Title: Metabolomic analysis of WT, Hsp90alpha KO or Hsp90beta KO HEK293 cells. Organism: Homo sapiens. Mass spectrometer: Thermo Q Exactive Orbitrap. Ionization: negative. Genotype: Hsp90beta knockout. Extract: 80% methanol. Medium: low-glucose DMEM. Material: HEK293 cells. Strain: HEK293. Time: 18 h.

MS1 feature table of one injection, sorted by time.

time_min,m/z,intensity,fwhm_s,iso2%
7.75,294.067,6.3e4,10,-
7.75,149.993,6.2e4,14,-
7.75,332.027,6.0e4,13,-
7.75,217.011,6.0e4,15,-
7.75,283.068,5.6e4,14,-
7.75,80.830,5.5e4,5,-
7.75,346.059,4.4e4,14,-
7.75,154.928,3.8e4,34,-
7.77,247.013,3.9e5,25,-
7.77,89.020,3.7e5,10,-
7.77,89.047,2.5e5,16,-
7.77,74.025,1.4e5,5,-
7.77,310.045,1.3e5,11,-
7.77,329.017,1.2e5,24,-
7.77,313.039,7.4e4,19,-
7.77,356.964,6.7e4,15,-
7.77,291.057,6.0e4,6,-
7.77,208.983,5.4e4,14,-
7.77,389.038,4.3e4,15,-
7.77,188.995,4.3e4,13,-
7.79,179.056,4.0e5,13,-
7.79,182.066,3.1e5,11,-
7.79,187.042,2.3e5,10,-
7.79,207.058,2.3e5,15,-
7.79,89.003,2.2e5,8,-
7.79,190.052,1.8e5,10,-
7.79,231.036,1.7e5,24,-
7.79,146.082,1.5e5,11,-
7.79,219.494,1.3e5,9,-
7.79,98.531,9.2e4,13,-
7.79,208.555,8.8e4,9,-
7.79,174.002,8.7e4,6,-
7.79,274.962,8.5e4,28,-
7.79,313.054,7.4e4,9,-
7.79,283.042,6.9e4,14,-
7.79,234.046,6.7e4,24,-
7.79,258.021,6.1e4,11,-
7.79,316.061,6.0e4,9,-
7.79,258.027,5.9e4,9,-
7.79,392.047,5.6e4,13,-
7.79,211.020,5.6e4,15,-
7.79,193.062,5.2e4,15,-
7.79,740.816,5.0e4,14,-
7.79,198.418,4.8e4,10,-
7.81,174.037,5.4e5,23,-
7.81,83.431,2.0e5,13,-
7.81,219.504,1.5e5,10,-
7.81,219.497,1.3e5,11,-
7.81,261.046,1.3e5,18,-
7.81,95.199,1.3e5,9,-
7.81,86.160,1.0e5,18,-
7.81,740.754,9.6e4,9,-
7.81,208.558,9.1e4,11,-
7.81,307.035,9.1e4,11,-
7.81,198.422,7.9e4,9,-
7.81,126.998,7.6e4,6,-
7.81,463.012,7.5e4,15,-
7.81,185.076,7.5e4,11,-
7.81,219.511,6.4e4,9,-
7.81,300.112,6.0e4,15,-
7.81,675.045,6.0e4,10,-
7.81,148.980,5.5e4,18,-
7.81,493.973,5.2e4,10,-
7.81,78.348,4.7e4,10,-
7.81,130.008,3.8e4,9,-
7.83,119.947,1.2e5,24,-
7.83,71.014,9.4e4,18,-
7.83,132.027,8.3e4,25,-
7.83,362.037,8.1e4,18,-
7.83,208.565,8.1e4,14,-
7.83,201.113,7.1e4,6,-
7.83,457.727,7.1e4,8,-
7.83,187.001,6.7e4,6,-
7.83,220.022,6.2e4,11,-
7.83,92.024,6.0e4,14,-
7.83,133.052,5.7e4,15,-
7.83,198.975,5.6e4,8,-
7.83,222.937,5.4e4,9,-
7.83,153.019,5.1e4,11,-
7.85,92.037,4.4e5,11,109
7.85,277.024,2.8e5,17,-
7.85,250.024,2.0e5,24,-
7.85,125.001,1.9e5,16,-
7.85,219.489,1.6e5,8,-
7.85,143.991,1.5e5,31,-
7.85,253.030,1.4e5,24,-
7.85,740.799,1.0e5,9,-
7.85,198.411,9.2e4,9,-
7.85,93.038,9.0e4,14,-
7.85,258.017,8.5e4,8,-
7.85,92.040,8.4e4,16,-
7.85,117.929,5.1e4,9,-
7.85,411.019,4.8e4,9,-
7.88,116.929,3.3e5,21,-
7.88,280.034,2.7e5,15,-
7.88,381.009,1.4e5,23,-
7.88,264.056,1.0e5,19,-
7.88,359.027,8.9e4,19,-
7.88,256.040,6.1e4,11,-
7.88,248.017,4.9e4,9,-
7.88,316.049,4.5e4,19,-
7.90,162.023,8.3e4,13,-
7.90,228.049,6.7e4,10,-
7.90,92.928,6.1e4,65,-
7.90,157.012,5.6e4,14,-
7.90,286.974,5.2e4,10,-
7.90,387.026,4.8e4,18,-
7.90,181.072,4.5e4,4,-
7.90,328.984,4.5e4,10,-
7.90,226.083,4.5e4,8,-
7.90,92.046,3.6e4,11,-
7.92,117.075,4.6e5,5,-
7.92,89.002,1.4e5,6,-
7.92,92.039,1.2e5,16,-
7.92,365.031,6.7e4,18,-
7.92,239.129,5.9e4,14,-
7.92,280.978,5.4e4,32,-
7.92,161.036,5.3e4,14,-
7.92,193.009,4.4e4,8,-
7.92,174.030,4.1e4,10,-
7.94,149.056,1.8e5,12,-
7.94,134.895,1.1e5,9,-
7.94,305.023,1.1e5,36,-
7.94,171.015,6.2e4,14,-
7.94,186.992,5.9e4,9,-
7.94,352.104,4.7e4,18,-
7.94,438.066,4.2e4,5,-
7.94,194.057,3.5e4,9,-
7.94,183.066,3.4e4,18,-
7.96,116.067,1.6e5,4,-
7.96,107.800,4.9e4,7,-
7.96,340.086,4.7e4,7,-
7.98,116.067,1.8e5,6,-
7.98,192.958,1.6e5,41,-
7.98,228.085,1.1e5,10,-
7.98,356.064,7.5e4,10,-
7.98,321.152,5.1e4,36,-
7.98,174.077,4.0e4,17,-
7.98,215.994,3.6e4,15,-
8.00,178.973,6.1e4,18,-
8.00,304.071,5.2e4,12,-
8.00,231.095,4.3e4,6,-
8.00,72.550,4.3e4,5,-
8.00,94.925,4.1e4,10,-
8.00,288.094,4.0e4,6,-
8.02,274.061,2.1e5,13,-
8.02,420.074,5.9e4,13,-
8.02,412.006,4.6e4,10,-
8.02,198.975,4.4e4,11,-
8.02,145.014,3.7e4,17,-
8.04,117.069,1.4e5,13,-
8.04,330.004,7.3e4,11,-
8.04,194.956,6.0e4,20,-
8.04,255.133,5.1e4,10,-
8.04,154.928,4.0e4,11,-
8.04,134.028,3.9e4,10,-
8.04,183.102,3.6e4,18,-
8.06,172.015,8.1e4,13,-
8.06,107.053,5.2e4,130,-
8.06,226.070,4.6e4,11,-
8.06,232.023,4.5e4,6,-
8.06,286.078,4.4e4,11,-
8.08,198.075,4.3e5,15,-
8.08,114.052,2.4e5,13,-
8.08,278.062,2.1e5,11,-
8.08,338.071,1.2e5,12,-
8.08,311.110,1.2e5,11,-
8.08,409.090,8.8e4,10,-
8.08,313.125,4.7e4,9,-
8.08,236.051,4.5e4,8,-
8.08,302.056,3.6e4,7,-
8.10,272.045,4.3e5,11,-
8.10,256.068,3.1e5,13,14
8.10,354.048,2.4e5,12,-
8.10,436.051,9.8e4,12,-
8.10,248.000,6.8e4,12,-
8.10,116.105,5.5e4,11,-
8.10,280.078,5.2e4,13,-
8.10,491.093,4.8e4,10,-
8.10,329.103,4.3e4,7,-
8.10,212.033,4.2e4,7,-
8.10,213.150,4.2e4,11,-
8.10,174.012,3.7e4,8,-
8.12,217.083,3.8e5,18,-
8.12,189.035,9.9e4,8,-
8.12,253.117,8.6e4,10,-
8.12,192.055,8.2e4,12,-
8.12,168.078,7.9e4,17,-
8.12,220.093,6.7e4,10,-
8.12,247.093,5.6e4,12,-
8.12,266.124,4.1e4,6,-
8.12,180.067,3.8e4,6,-
8.12,393.113,3.7e4,6,-
8.12,235.039,3.6e4,10,-
8.14,115.053,1.6e5,12,-
8.14,128.030,1.1e5,6,-
8.14,216.099,1.0e5,12,-
8.14,154.071,9.9e4,12,-
8.14,219.977,6.3e4,22,-
8.14,251.101,6.3e4,10,-
8.14,327.087,5.5e4,10,-
8.14,230.034,4.9e4,10,-
8.16,156.078,4.7e5,15,-
8.16,211.082,3.3e5,16,-
8.16,187.038,2.6e5,13,-
8.16,128.029,1.6e5,10,-
8.16,261.980,7.1e4,7,-
8.16,267.997,6.4e4,10,-
8.16,314.025,5.1e4,11,-
8.16,155.075,4.7e4,13,-
8.16,374.044,4.4e4,6,-
8.18,146.966,3.3e5,11,-
8.18,292.041,2.2e5,26,-
8.18,232.020,9.9e4,10,-
8.18,226.003,9.7e4,23,-
8.18,341.066,7.5e4,9,-
8.18,423.069,6.1e4,6,-
8.18,443.066,5.3e4,7,-
8.18,114.063,5.1e4,11,-
8.18,288.999,4.7e4,11,-
8.18,114.023,4.2e4,10,-
8.18,218.086,4.2e4,12,-
8.18,131.044,3.5e4,21,-
8.20,325.089,8.1e4,9,-
8.20,265.080,5.3e4,9,-
8.20,119.039,4.9e4,20,-
8.22,128.030,4.7e5,7,-
8.22,286.024,4.1e5,22,-
8.22,301.042,1.4e5,19,-
8.22,240.049,9.4e4,11,-
8.22,152.002,7.9e4,16,-
8.22,147.066,5.8e4,16,-
8.22,197.067,4.0e4,9,-
8.22,588.076,3.8e4,12,-
8.22,413.004,3.7e4,9,-
8.22,316.035,3.5e4,11,-
8.24,361.063,2.6e5,20,-
8.24,247.994,1.8e5,21,-
8.24,358.020,8.3e4,10,-
8.24,446.058,7.5e4,11,-
8.24,512.087,7.4e4,15,-
8.24,331.001,7.1e4,21,-
8.24,166.009,6.0e4,12,-
8.24,237.091,4.7e4,14,-
8.24,189.031,4.2e4,21,-
8.24,194.020,4.0e4,13,-
8.24,515.061,3.9e4,9,-
8.24,244.001,3.7e4,11,-
8.24,315.024,3.5e4,7,-
8.26,280.104,4.2e5,11,4
8.26,337.018,1.6e5,15,-
8.26,364.037,1.4e5,10,-
8.26,285.120,1.2e5,10,-
8.26,152.029,7.5e4,12,-
8.26,488.043,6.8e4,12,-
8.26,295.025,5.6e4,11,-
8.26,144.752,4.6e4,7,-
8.26,234.158,3.5e4,23,-
8.28,424.067,5.5e5,9,-
8.28,129.032,3.3e5,15,-
8.28,575.094,2.4e5,10,-
8.28,408.090,2.3e5,10,-
8.28,295.033,2.2e5,12,-
8.28,139.051,1.6e5,20,-
8.28,176.056,1.3e5,14,-
8.28,164.012,1.2e5,14,-
8.28,726.125,9.1e4,9,-
8.28,199.683,7.0e4,12,-
8.28,490.147,3.4e4,9,-
8.30,355.046,4.4e5,14,-
8.30,227.961,2.5e5,11,-
8.30,339.068,2.1e5,14,-
8.30,506.070,1.9e5,11,-
8.30,581.111,1.7e5,10,-
8.30,226.012,1.5e5,22,-
8.30,339.123,9.4e4,17,-
8.30,559.116,8.9e4,9,-
8.30,339.015,5.8e4,11,-
8.30,482.026,4.6e4,7,-
8.30,657.099,4.5e4,9,-
8.30,82.030,3.9e4,14,-
8.30,100.040,3.5e4,16,-
8.30,258.052,3.4e4,18,-
8.33,437.049,1.4e5,19,-
8.33,128.074,1.0e5,10,-
8.33,490.093,9.3e4,11,-
8.33,128.012,8.5e4,9,-
8.33,421.071,6.9e4,16,-
8.33,287.028,5.5e4,20,-
8.33,331.058,4.7e4,10,-
8.33,732.142,3.8e4,9,-
8.35,128.031,5.3e5,7,-
8.35,208.028,8.4e4,15,-
8.35,302.051,6.0e4,5,-
8.35,399.019,5.7e4,14,-
8.35,213.026,4.0e4,28,-
8.37,74.025,3.0e5,22,-
8.37,270.047,1.6e5,22,-
8.37,599.122,6.4e4,6,-
8.37,593.105,5.5e4,6,-
8.37,426.100,5.3e4,6,-
8.39,442.078,1.2e5,8,-
8.39,275.088,7.4e4,8,-
8.39,524.080,3.8e4,6,-
8.41,155.010,3.5e5,12,7
8.41,448.095,2.1e5,9,-
8.41,373.056,9.1e4,8,-
8.41,146.051,9.1e4,9,-
8.41,293.099,8.8e4,8,-
8.41,313.044,5.6e4,8,-
8.41,466.105,4.8e4,5,-
8.41,355.029,4.1e4,11,-
8.41,84.045,4.0e4,14,-
8.41,357.079,3.8e4,6,-
8.41,264.160,3.4e4,11,-
8.43,150.017,3.5e5,26,-
8.43,368.027,1.1e5,27,-
8.43,379.073,7.0e4,10,-
8.43,212.018,5.5e4,22,-
8.43,196.023,4.6e4,21,-
8.43,195.044,4.4e4,10,-
8.43,182.021,4.3e4,127,-
8.43,374.044,4.2e4,12,-
8.43,131.010,4.2e4,10,-
8.43,316.116,3.7e4,11,-
8.45,155.002,2.4e5,28,-
8.45,128.010,1.0e5,141,-
8.45,284.144,4.7e4,20,-
8.45,352.050,4.6e4,25,-
8.47,187.109,6.6e4,11,-
8.47,440.165,4.5e4,7,-
8.47,165.019,3.7e4,26,-
8.49,225.062,4.5e4,38,-
8.49,347.099,3.6e4,5,-
8.49,163.004,3.4e4,87,-
8.51,289.140,3.2e5,11,-
8.51,173.057,9.4e4,36,-
8.51,338.109,7.6e4,14,-
8.51,371.143,7.1e4,11,-
8.53,223.094,6.9e4,11,-
8.53,492.196,4.5e4,10,-
8.55,180.034,3.1e5,17,-
8.55,196.074,1.5e5,14,-
8.55,245.043,4.7e4,13,-
8.57,302.122,1.2e5,11,-
8.57,307.151,9.0e4,22,-
8.57,206.103,8.5e4,11,-
8.57,198.071,4.3e4,13,-
8.57,218.140,4.2e4,6,-
8.59,185.057,7.4e4,44,-
8.59,413.094,6.1e4,17,-
8.59,204.124,5.4e4,12,-
8.59,332.095,4.4e4,17,-
8.61,308.099,5.0e5,13,-
8.61,341.172,3.5e5,12,-
8.61,281.108,2.9e5,9,-
8.61,423.175,1.0e5,13,-
8.61,89.027,8.4e4,30,-
8.61,399.130,6.0e4,9,-
8.61,407.077,4.7e4,12,-
8.63,187.072,4.8e5,16,-
8.63,343.187,3.3e5,7,-
8.63,263.097,2.6e5,11,-
8.63,314.119,1.6e5,13,-
8.63,242.052,1.3e5,16,-
8.63,412.209,8.6e4,7,-
8.63,430.219,7.0e4,9,-
8.63,356.120,6.5e4,16,-
8.63,180.087,6.1e4,13,-
8.63,208.119,6.0e4,6,-
8.63,346.162,5.7e4,5,-
8.63,321.140,4.5e4,5,-
8.66,331.091,2.5e5,17,-
8.66,221.053,2.0e5,26,-
8.66,464.240,1.5e5,7,-
8.66,319.143,1.3e5,7,-
8.66,119.030,4.8e4,20,-
8.66,181.025,3.8e4,74,-
8.68,185.076,2.2e5,17,-
8.68,122.025,1.7e5,22,-
8.68,156.912,1.6e5,6,-
8.68,265.044,1.6e5,15,-
8.68,163.040,1.3e5,15,-
8.68,158.910,9.6e4,6,-
8.68,325.177,8.5e4,11,-
8.68,202.048,8.0e4,20,-
8.68,248.054,5.4e4,22,-
8.68,216.043,5.2e4,10,-
8.68,544.227,4.7e4,9,-
8.68,169.051,3.9e4,84,-
8.70,338.056,3.4e5,19,-
8.70,360.130,1.8e5,12,-
8.70,420.059,1.3e5,22,-
8.70,459.109,9.2e4,12,-
8.70,181.063,8.9e4,15,-
8.70,284.052,8.3e4,25,-
8.70,223.050,7.4e4,21,-
8.70,418.183,7.3e4,45,-
8.70,399.096,7.0e4,12,-
8.70,178.062,6.0e4,123,-
